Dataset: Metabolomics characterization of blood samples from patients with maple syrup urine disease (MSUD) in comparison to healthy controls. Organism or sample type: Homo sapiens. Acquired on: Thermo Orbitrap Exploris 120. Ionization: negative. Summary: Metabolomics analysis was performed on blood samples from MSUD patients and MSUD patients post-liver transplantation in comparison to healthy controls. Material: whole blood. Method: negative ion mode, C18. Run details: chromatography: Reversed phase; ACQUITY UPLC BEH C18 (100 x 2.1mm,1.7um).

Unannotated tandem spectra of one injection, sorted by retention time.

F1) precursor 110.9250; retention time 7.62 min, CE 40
70.6050 2 | 85.3959 3 | 110.9250 100

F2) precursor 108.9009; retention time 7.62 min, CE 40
55.4394 31 | 79.9909 32 | 96.4518 32 | 101.4842 34 | 104.0509 28 | 108.9001 100

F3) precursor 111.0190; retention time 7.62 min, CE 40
76.0246 15 | 111.0197 100

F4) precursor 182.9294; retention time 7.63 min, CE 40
61.9873 100 | 182.9294 57

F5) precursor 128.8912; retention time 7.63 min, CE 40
128.8912 100 | 128.9272 1

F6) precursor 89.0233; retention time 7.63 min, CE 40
71.0124 2 | 72.2761 1 | 87.0072 2 | 89.0233 100

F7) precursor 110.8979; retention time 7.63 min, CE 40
75.3979 59 | 110.8981 100

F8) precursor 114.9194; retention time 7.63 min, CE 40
99.9248 100 | 102.9872 12 | 114.9179 33

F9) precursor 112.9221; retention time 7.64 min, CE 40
64.0653 4 | 97.9306 3 | 112.9221 100

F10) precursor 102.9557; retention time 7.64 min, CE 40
56.3628 34 | 76.9635 43 | 80.0755 44 | 92.9589 100

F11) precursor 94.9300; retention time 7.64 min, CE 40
78.9581 100 | 79.9561 12 | 83.8947 9

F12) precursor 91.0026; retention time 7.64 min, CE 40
67.3334 100

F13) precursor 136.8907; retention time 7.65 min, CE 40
61.9872 2 | 94.9300 25 | 110.9250 100 | 136.8910 27

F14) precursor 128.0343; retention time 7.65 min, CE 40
88.0383 15 | 102.0627 15 | 128.0338 100

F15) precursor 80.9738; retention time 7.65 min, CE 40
65.6573 100

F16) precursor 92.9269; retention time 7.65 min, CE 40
51.7473 4 | 65.7246 4 | 92.9271 100

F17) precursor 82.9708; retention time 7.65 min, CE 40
53.3109 100 | 54.5206 91 | 74.2720 92

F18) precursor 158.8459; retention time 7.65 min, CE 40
61.9873 61 | 70.9978 11 | 86.9928 21 | 87.9941 3 | 100.9327 9 | 102.9877 33 | 103.9887 4 | 104.9852 2
114.9877 19 | 115.9197 11 | 115.9886 3 | 127.8698 3 | 130.8968 2 | 130.9827 100 | 131.9838 14 | 132.9800 6
141.8675 4 | 158.8452 37

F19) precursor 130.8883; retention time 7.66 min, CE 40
102.9872 1 | 130.8883 100

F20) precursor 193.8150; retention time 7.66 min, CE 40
158.8459 10 | 160.8414 100 | 193.8150 4

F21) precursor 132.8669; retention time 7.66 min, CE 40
92.0235 4 | 99.9247 15 | 115.9200 8 | 132.8659 100

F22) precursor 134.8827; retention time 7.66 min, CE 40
92.0243 41 | 99.9247 100

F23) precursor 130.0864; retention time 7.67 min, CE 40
102.9877 35 | 130.0864 100

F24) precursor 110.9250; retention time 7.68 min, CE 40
108.0840 3 | 110.9251 100

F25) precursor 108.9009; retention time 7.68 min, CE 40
108.9016 100

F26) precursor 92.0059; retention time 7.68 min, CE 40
62.6548 100 | 80.1597 99

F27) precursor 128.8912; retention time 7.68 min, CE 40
102.9876 1 | 128.8913 100

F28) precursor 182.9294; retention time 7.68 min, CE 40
61.9873 100 | 182.9295 51

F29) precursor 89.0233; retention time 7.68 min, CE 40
71.0127 2 | 87.0073 2 | 89.0233 100

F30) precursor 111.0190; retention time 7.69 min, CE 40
110.8983 7 | 110.9250 100 | 111.0190 25

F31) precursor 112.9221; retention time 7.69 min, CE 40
72.1708 4 | 97.9302 6 | 102.9868 5 | 112.9222 100

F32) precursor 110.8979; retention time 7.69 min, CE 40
110.9249 100 | 111.0188 24

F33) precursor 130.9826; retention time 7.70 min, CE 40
102.9873 100 | 115.9199 71

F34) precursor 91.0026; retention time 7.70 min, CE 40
86.6990 100

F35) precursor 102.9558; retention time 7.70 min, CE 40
60.8214 39 | 74.9935 35 | 76.8987 34 | 92.9585 100

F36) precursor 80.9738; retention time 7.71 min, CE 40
80.9157 100

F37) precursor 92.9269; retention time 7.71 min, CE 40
92.9270 100

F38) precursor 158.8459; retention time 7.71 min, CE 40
61.9873 31 | 70.9979 11 | 86.9928 20 | 87.9942 2 | 100.9325 6 | 102.9876 33 | 103.9887 5 | 114.9878 19
115.9193 6 | 115.9892 3 | 127.8693 4 | 130.9827 100 | 131.9840 16 | 132.9808 5 | 141.8667 3 | 158.8454 26

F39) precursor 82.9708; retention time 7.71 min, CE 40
50.8286 86 | 54.2268 91 | 55.1637 86 | 56.0892 91 | 58.2356 85 | 58.2901 90 | 59.8685 84 | 61.0143 84
61.4723 86 | 62.1478 79 | 64.4862 89 | 68.6373 100 | 69.2481 88 | 69.9508 92 | 74.5248 91 | 74.6428 80
79.4664 80 | 80.1440 91

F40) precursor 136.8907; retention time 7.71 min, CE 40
61.9872 3 | 94.9300 25 | 110.9250 100 | 136.8910 21

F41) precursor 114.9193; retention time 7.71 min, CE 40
86.9929 6 | 87.9182 3 | 97.9302 3 | 99.9247 100 | 102.9875 15 | 103.9883 3 | 114.9183 12

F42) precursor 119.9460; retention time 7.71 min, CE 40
61.9872 88 | 76.9638 17 | 92.9590 100 | 93.9597 12

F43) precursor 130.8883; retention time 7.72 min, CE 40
102.9876 1 | 130.8883 100

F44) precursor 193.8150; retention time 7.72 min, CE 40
158.8459 10 | 160.8414 100 | 193.8150 4

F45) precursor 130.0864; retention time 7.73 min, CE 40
102.9880 39 | 123.1630 7 | 130.0863 100

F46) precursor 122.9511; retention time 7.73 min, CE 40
51.2865 17 | 80.3158 17 | 94.9560 100

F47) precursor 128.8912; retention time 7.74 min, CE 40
102.9876 1 | 128.8912 100

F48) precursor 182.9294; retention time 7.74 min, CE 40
61.9873 100 | 146.9696 2 | 182.9295 52

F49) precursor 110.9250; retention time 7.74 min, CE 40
53.5009 5 | 110.9251 100

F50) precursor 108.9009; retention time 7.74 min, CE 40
108.9016 100

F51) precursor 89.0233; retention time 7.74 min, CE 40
50.7570 1 | 63.1537 1 | 71.0127 3 | 72.3445 1 | 87.0076 1 | 89.0233 100

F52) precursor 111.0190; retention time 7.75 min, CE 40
75.9050 16 | 104.0925 15 | 111.0192 100

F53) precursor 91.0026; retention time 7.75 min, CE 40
80.1283 100

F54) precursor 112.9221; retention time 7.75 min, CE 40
54.0038 5 | 97.9305 5 | 102.9876 5 | 112.9223 100

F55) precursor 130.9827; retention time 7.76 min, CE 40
102.9875 100 | 115.9193 75

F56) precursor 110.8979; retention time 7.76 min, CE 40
95.6617 44 | 110.8973 100

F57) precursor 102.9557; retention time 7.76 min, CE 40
65.4269 54 | 92.9589 100

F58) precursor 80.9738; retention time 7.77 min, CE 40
52.3081 86 | 53.5303 84 | 53.9823 97 | 54.8878 84 | 56.3975 93 | 56.5799 98 | 57.0680 80 | 62.1403 88
62.6140 82 | 65.5133 93 | 66.5255 89 | 67.5083 82 | 68.5434 96 | 69.2882 100 | 70.3713 86 | 73.3273 90
75.7384 84

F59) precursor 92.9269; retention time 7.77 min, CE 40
51.2884 4 | 61.1961 4 | 92.9270 100

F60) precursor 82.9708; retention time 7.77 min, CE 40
51.9484 90 | 71.0726 100 | 71.9883 85 | 80.1049 99

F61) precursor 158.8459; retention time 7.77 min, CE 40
61.9873 18 | 70.9978 11 | 86.9928 20 | 87.9940 2 | 100.9325 4 | 102.9877 32 | 103.9885 4 | 114.9878 17
115.9193 4 | 115.9895 2 | 127.8689 5 | 130.9827 100 | 131.9840 13 | 132.9801 5 | 141.8672 4 | 158.8455 20

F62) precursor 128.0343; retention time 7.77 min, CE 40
54.7926 15 | 65.2401 14 | 87.2419 15 | 107.6585 14 | 108.5047 15 | 128.0344 100

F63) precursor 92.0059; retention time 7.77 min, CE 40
73.9010 96 | 77.8653 100

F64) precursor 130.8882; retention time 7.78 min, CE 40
102.9875 2 | 130.8883 100

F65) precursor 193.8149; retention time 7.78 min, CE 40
158.8458 10 | 160.8413 100 | 193.8148 4

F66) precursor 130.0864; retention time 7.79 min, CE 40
79.9996 7 | 86.9931 10 | 102.9874 51 | 130.0862 100

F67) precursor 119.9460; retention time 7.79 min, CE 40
61.9874 83 | 76.9639 18 | 80.4367 7 | 92.9587 100

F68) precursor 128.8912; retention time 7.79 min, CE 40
88.0400 1 | 102.9878 1 | 128.8912 100

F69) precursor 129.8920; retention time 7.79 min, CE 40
86.9924 7 | 102.9879 30 | 129.8919 100

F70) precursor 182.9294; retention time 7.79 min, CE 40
61.9873 100 | 146.9695 4 | 182.9294 50

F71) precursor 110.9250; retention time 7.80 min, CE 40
53.1118 6 | 110.9249 100

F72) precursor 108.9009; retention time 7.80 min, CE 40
80.1442 52 | 108.9009 100

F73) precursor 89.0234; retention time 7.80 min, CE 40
71.0127 3 | 87.0075 3 | 89.0233 100

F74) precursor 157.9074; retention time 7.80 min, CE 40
61.9873 55 | 70.9977 12 | 86.9927 19 | 100.9330 3 | 102.9876 32 | 114.9876 20 | 115.9199 4 | 122.8928 3
125.8721 9 | 127.8697 4 | 130.9827 100 | 131.9835 6 | 141.8673 2 | 157.9076 44
